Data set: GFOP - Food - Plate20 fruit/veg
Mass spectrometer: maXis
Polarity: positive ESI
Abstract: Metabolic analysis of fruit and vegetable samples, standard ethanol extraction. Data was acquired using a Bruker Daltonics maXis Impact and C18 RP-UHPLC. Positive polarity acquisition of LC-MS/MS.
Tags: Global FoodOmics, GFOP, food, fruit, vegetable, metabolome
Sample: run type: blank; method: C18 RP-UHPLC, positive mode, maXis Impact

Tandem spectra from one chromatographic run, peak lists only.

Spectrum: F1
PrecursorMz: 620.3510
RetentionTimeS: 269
#mz I(rel)
540.0062 1.000
477.9888 0.342
558.0159 0.327
475.9937 0.198
455.9877 0.175
393.9712 0.163
415.9722 0.146
413.9775 0.137
541.0096 0.097
331.9540 0.095

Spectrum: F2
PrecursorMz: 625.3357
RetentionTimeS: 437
#mz I(rel)
622.0289 1.000
623.0323 0.271
540.0061 0.116
625.3332 0.097
477.9883 0.047
558.0174 0.041

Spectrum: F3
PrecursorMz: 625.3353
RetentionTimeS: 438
#mz I(rel)
622.0289 1.000
623.0316 0.271
540.0064 0.117
625.3355 0.116
477.9877 0.052

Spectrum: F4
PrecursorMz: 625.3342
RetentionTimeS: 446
#mz I(rel)
622.0286 1.000
623.0319 0.255
540.0046 0.114
558.0179 0.048
477.9887 0.045

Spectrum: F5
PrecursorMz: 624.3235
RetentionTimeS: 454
#mz I(rel)
622.0290 1.000
540.0054 0.102
477.9895 0.043

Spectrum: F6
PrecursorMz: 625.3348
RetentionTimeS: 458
#mz I(rel)
622.0291 1.000
623.0325 0.281
540.0054 0.114
477.9888 0.045
558.0165 0.044
625.3377 0.044

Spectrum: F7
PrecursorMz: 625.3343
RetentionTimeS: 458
#mz I(rel)
622.0287 1.000
623.0325 0.259
540.0060 0.116
558.0170 0.050
477.9887 0.043

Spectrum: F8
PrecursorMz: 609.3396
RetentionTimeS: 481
#mz I(rel)
609.3389 1.000
607.3245 0.613

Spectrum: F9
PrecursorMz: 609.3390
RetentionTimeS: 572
#mz I(rel)
609.3388 1.000
607.3232 0.128
310.3141 0.036
282.2764 0.035
607.3835 0.031

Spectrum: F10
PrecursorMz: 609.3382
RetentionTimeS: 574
#mz I(rel)
609.3394 1.000
607.3277 0.126
203.0590 0.030

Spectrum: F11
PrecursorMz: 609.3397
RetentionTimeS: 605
#mz I(rel)
609.3397 1.000
607.3236 0.114
203.0512 0.041

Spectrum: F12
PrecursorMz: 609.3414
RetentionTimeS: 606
#mz I(rel)
609.3400 1.000
607.3267 0.138
203.0516 0.082
284.8079 0.026

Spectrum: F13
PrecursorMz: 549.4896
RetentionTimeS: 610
#mz I(rel)
549.4874 1.000
239.2353 0.217
95.0870 0.176
547.3682 0.164

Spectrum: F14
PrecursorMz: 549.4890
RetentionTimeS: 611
#mz I(rel)
549.4908 1.000
494.0046 0.313

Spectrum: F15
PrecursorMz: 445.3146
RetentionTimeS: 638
#mz I(rel)
445.3130 1.000
443.3328 0.452
184.8910 0.054

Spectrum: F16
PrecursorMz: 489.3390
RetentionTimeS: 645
#mz I(rel)
489.3380 1.000
487.3587 0.303
191.9022 0.053

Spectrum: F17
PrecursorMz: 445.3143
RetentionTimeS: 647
#mz I(rel)
445.3129 1.000
443.3358 0.243
184.8886 0.043

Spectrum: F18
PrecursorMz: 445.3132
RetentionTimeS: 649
#mz I(rel)
445.3120 1.000
443.3330 0.293
80.9477 0.055

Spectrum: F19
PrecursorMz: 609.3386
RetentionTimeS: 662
#mz I(rel)
609.3405 1.000
607.3254 0.146
203.0538 0.015
607.5290 0.014
190.9003 0.009
606.4241 0.007
607.4298 0.007

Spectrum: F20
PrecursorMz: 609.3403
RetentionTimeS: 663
#mz I(rel)
609.3387 1.000
607.3256 0.149
607.4138 0.017
606.4182 0.010
607.5433 0.010
80.9495 0.008
373.1993 0.007

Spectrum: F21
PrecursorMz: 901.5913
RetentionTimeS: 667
#mz I(rel)
901.5997 1.000
899.6909 0.040

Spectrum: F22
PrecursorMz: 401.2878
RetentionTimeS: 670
#mz I(rel)
401.2892 1.000
399.3107 0.161
184.8892 0.072
399.1944 0.062

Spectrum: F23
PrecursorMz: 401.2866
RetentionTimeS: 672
#mz I(rel)
401.2868 1.000
399.3025 0.204

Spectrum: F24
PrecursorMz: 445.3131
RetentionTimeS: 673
#mz I(rel)
445.3157 1.000
443.3332 0.433
443.2721 0.055

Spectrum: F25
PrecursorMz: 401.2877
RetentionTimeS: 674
#mz I(rel)
401.2883 1.000
399.3133 0.261
203.0532 0.048

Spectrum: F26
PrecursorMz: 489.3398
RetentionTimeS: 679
#mz I(rel)
489.3391 1.000
487.3607 0.323
203.0544 0.055

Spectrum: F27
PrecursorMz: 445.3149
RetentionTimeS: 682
#mz I(rel)
445.3139 1.000
443.3297 0.374
80.9487 0.046

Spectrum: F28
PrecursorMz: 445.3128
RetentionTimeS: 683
#mz I(rel)
445.3139 1.000
443.3316 0.313

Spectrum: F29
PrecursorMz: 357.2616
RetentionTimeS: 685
#mz I(rel)
357.2620 1.000
355.2834 0.153

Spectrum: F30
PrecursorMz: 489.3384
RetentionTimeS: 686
#mz I(rel)
489.3388 1.000
487.3618 0.541
486.3799 0.061
80.9457 0.051

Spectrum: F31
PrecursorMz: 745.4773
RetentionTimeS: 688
#mz I(rel)
745.4778 1.000
195.0022 0.428
743.4775 0.164
467.2520 0.162
148.9958 0.149
489.2333 0.115
465.2323 0.089
325.2109 0.087
599.5033 0.086
170.9804 0.081

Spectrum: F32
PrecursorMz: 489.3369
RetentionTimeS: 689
#mz I(rel)
489.3424 1.000
487.3576 0.224
487.2613 0.052
203.0528 0.046

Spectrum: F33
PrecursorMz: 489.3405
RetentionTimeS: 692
#mz I(rel)
489.3397 1.000
487.3617 0.417
487.2751 0.048
184.8893 0.044
203.0549 0.041

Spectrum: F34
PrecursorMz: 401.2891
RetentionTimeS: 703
#mz I(rel)
401.2867 1.000
399.3096 0.246

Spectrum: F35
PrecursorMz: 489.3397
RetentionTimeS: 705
#mz I(rel)
489.3397 1.000
487.3582 0.322
487.2564 0.052
486.3793 0.046
184.8909 0.041

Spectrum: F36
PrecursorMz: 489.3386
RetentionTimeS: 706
#mz I(rel)
489.3420 1.000
487.3626 0.366
203.0539 0.053
158.9616 0.045

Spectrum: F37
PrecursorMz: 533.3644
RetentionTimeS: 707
#mz I(rel)
533.3680 1.000
531.3867 0.279
381.8072 0.073
530.3904 0.059
408.7929 0.057
336.8043 0.056
426.7964 0.051
90.9771 0.050
184.9793 0.046

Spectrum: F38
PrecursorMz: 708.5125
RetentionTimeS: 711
#mz I(rel)
663.4532 1.000
607.3904 0.976
551.3292 0.842
495.2656 0.531
608.3954 0.472
664.4542 0.440
552.3345 0.226
496.2733 0.210
439.2046 0.084
665.4577 0.079

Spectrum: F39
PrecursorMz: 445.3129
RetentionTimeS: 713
#mz I(rel)
445.3133 1.000
443.3335 0.391
199.0754 0.057
327.1798 0.052
442.3410 0.051

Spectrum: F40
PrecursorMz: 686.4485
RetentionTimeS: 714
#mz I(rel)
686.4485 1.000
684.4717 0.098
683.4800 0.095
684.3734 0.076
670.8032 0.071
671.7783 0.049
158.9660 0.046

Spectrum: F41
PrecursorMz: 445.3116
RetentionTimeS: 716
#mz I(rel)
445.3141 1.000
443.3339 0.383

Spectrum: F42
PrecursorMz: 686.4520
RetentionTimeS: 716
#mz I(rel)
686.4516 1.000
684.4528 0.128
683.4684 0.079
683.9631 0.059
158.9633 0.050
671.1132 0.049
132.9857 0.044
683.3634 0.042

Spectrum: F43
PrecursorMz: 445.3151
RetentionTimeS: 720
#mz I(rel)
445.3131 1.000
443.3330 0.377
158.9666 0.047

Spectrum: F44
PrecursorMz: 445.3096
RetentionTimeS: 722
#mz I(rel)
445.3122 1.000
443.3357 0.291
443.2947 0.107
299.1589 0.040

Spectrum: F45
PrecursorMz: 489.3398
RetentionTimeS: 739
#mz I(rel)
489.3391 1.000
487.3633 0.383
158.9645 0.081
487.2498 0.046

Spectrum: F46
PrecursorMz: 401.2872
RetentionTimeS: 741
#mz I(rel)
401.2863 1.000
399.3069 0.273
399.2735 0.076
283.2560 0.067

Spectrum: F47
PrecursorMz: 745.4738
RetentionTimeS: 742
#mz I(rel)
745.4748 1.000
743.4606 0.209
195.0035 0.184
489.2357 0.120
301.2115 0.110
743.0168 0.110
148.9977 0.082
742.5044 0.078
609.3321 0.071
170.9775 0.070

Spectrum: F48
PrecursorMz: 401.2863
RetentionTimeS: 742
#mz I(rel)
401.2869 1.000
399.3127 0.355
283.2588 0.113
311.2881 0.079
399.2722 0.061
90.9776 0.059
116.9706 0.049

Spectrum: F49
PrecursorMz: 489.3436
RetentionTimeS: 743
#mz I(rel)
489.3391 1.000
487.3620 0.274
158.9679 0.039
184.9807 0.038

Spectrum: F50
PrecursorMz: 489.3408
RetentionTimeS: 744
#mz I(rel)
489.3392 1.000
487.3622 0.387
90.9770 0.058
487.4168 0.054
421.2354 0.053

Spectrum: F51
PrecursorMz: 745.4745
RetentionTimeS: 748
#mz I(rel)
745.4764 1.000
195.0001 0.193
743.4601 0.156
170.9800 0.123
489.2370 0.092
619.4702 0.092
623.4977 0.089
148.9940 0.085
467.2490 0.081
609.3383 0.075

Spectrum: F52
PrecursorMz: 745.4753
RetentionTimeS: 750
#mz I(rel)
745.4755 1.000
743.4695 0.165
467.2567 0.144
148.9965 0.139
195.0015 0.139
743.0129 0.093
742.5081 0.091
301.2142 0.090
170.9779 0.059
609.3394 0.055

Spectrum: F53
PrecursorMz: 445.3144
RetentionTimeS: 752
#mz I(rel)
445.3141 1.000
443.3351 0.307
299.1641 0.033
442.3263 0.032

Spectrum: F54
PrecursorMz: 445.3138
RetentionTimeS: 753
#mz I(rel)
445.3145 1.000
443.3322 0.328
184.9803 0.039

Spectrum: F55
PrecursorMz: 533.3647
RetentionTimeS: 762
#mz I(rel)
533.3678 1.000
531.3850 0.353
158.9632 0.180
226.9502 0.072
530.4078 0.067
530.2763 0.061
530.7765 0.054

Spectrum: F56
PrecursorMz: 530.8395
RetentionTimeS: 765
#mz I(rel)
158.9637 1.000
226.9490 0.414

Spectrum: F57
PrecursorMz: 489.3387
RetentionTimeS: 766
#mz I(rel)
489.3403 1.000
487.3598 0.453
158.9622 0.061
226.9546 0.049

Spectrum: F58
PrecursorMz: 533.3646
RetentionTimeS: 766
#mz I(rel)
533.3683 1.000
531.3815 0.335
158.9637 0.173
90.9774 0.103
530.2872 0.068
530.4162 0.063
531.2941 0.060
530.3790 0.058

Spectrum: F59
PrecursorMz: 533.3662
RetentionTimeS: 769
#mz I(rel)
533.3674 1.000
531.3941 0.348
158.9639 0.177
531.3586 0.134
90.9787 0.091
226.9510 0.065
530.4229 0.060

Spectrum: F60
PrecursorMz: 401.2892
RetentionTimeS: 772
#mz I(rel)
401.2878 1.000
399.3052 0.264
283.2608 0.077
311.2936 0.060
129.9874 0.057

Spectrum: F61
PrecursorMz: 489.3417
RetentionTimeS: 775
#mz I(rel)
489.3396 1.000
487.3574 0.283
90.9778 0.060

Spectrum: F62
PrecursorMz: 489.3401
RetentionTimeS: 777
#mz I(rel)
489.3398 1.000
487.3613 0.313
158.9605 0.052
487.3142 0.050
487.7557 0.048

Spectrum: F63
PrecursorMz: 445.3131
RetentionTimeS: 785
#mz I(rel)
445.3159 1.000
443.3327 0.296
90.9732 0.055
184.8866 0.051
158.9634 0.051
442.3055 0.048

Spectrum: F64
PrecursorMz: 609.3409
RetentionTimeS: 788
#mz I(rel)
609.3415 1.000
607.3264 0.157
200.9526 0.035
226.9533 0.030
216.9223 0.020

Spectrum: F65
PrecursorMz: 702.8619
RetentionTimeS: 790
#mz I(rel)
226.9509 1.000
158.9639 0.240
362.9246 0.159
430.9155 0.070
90.9765 0.068
294.9374 0.056

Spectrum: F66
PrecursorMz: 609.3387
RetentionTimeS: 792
#mz I(rel)
609.3398 1.000
607.3246 0.203
